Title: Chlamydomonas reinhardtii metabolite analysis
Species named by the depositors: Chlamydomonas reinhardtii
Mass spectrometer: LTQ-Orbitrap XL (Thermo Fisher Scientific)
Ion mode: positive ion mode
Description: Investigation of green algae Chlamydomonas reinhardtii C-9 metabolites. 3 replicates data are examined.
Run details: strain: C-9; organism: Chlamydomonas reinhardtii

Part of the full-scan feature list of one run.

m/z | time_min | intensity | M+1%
161.0294 | 30.87 | 8.2e4 | -
197.9896 | 30.87 | 8.1e4 | -
309.9743 | 30.87 | 7.2e4 | -
235.1748 | 30.87 | 6.0e4 | -
165.5129 | 30.87 | 5.9e4 | -
183.5178 | 30.87 | 5.5e4 | -
210.0723 | 30.87 | 5.0e4 | -
182.9620 | 30.87 | 4.6e4 | -
339.9667 | 30.87 | 4.1e4 | -
312.9705 | 30.87 | 3.9e4 | -
577.2623 | 30.87 | 3.8e4 | -
1169.6710 | 30.87 | 3.7e4 | 82
428.6975 | 30.87 | 3.6e4 | -
284.0268 | 30.87 | 3.5e4 | -
285.0238 | 30.87 | 3.5e4 | -
207.9855 | 30.92 | 7.8e4 | -
854.8114 | 30.92 | 7.3e4 | 81
217.9890 | 30.92 | 6.0e4 | -
555.9222 | 30.92 | 4.6e4 | -
313.9675 | 30.92 | 4.4e4 | -
890.8772 | 30.92 | 3.9e4 | -
310.9751 | 30.92 | 3.4e4 | -
289.9843 | 30.92 | 3.2e4 | -
570.2096 | 30.96 | 5.6e4 | 94
608.5875 | 30.96 | 3.3e4 | 157
549.6039 | 31.00 | 5.7e4 | -
844.4023 | 31.05 | 1.2e5 | -
311.9697 | 31.05 | 1.0e5 | -
241.0138 | 31.05 | 9.3e4 | -
427.1558 | 31.05 | 3.7e4 | -
571.5943 | 31.05 | 3.3e4 | -
257.0268 | 31.05 | 3.3e4 | -
412.2039 | 31.10 | 1.1e5 | -
226.9874 | 31.10 | 4.1e4 | -
203.0066 | 31.10 | 4.0e4 | -
151.0443 | 31.10 | 3.9e4 | -
248.6588 | 31.10 | 3.5e4 | -
151.0384 | 31.14 | 1.9e5 | -
151.0412 | 31.14 | 8.8e4 | -
164.0917 | 31.14 | 5.6e4 | -
